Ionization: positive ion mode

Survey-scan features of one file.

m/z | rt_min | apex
686.351 | 2.83 | 2.1e3
497.233 | 2.83 | 2.4e3
531.311 | 2.83 | 2.1e3
459.276 | 2.84 | 5.1e3
236.995 | 2.84 | 2.8e3
498.945 | 2.84 | 7.4e3
528.268 | 2.84 | 5.8e3
747.911 | 2.84 | 3.9e3
350.218 | 2.84 | 2.6e3
407.240 | 2.85 | 1.0e4
288.645 | 2.85 | 8.0e3
219.899 | 2.85 | 2.5e3
576.280 | 2.85 | 2.2e3
231.907 | 2.86 | 6.2e3
769.910 | 2.86 | 4.6e3
274.965 | 2.86 | 4.1e3
526.259 | 2.86 | 3.3e3
236.070 | 2.86 | 3.2e3
124.087 | 2.86 | 2.6e3
395.198 | 2.86 | 2.3e3
740.365 | 2.86 | 4.3e3
230.212 | 2.86 | 3.9e3
506.563 | 2.86 | 3.5e3
544.017 | 2.86 | 3.2e3
543.765 | 2.86 | 2.2e3
493.914 | 2.87 | 1.3e4
272.936 | 2.87 | 9.6e3
510.941 | 2.87 | 4.5e3
374.500 | 2.87 | 3.4e3
435.198 | 2.87 | 2.8e3
579.592 | 2.87 | 4.2e3
434.945 | 2.87 | 2.6e3
240.968 | 2.87 | 2.1e3
830.078 | 2.88 | 1.2e4
632.297 | 2.88 | 7.6e3
393.451 | 2.88 | 4.3e3
469.750 | 2.88 | 3.6e3
436.664 | 2.88 | 3.3e3
469.500 | 2.88 | 3.2e3
523.930 | 2.88 | 3.0e3
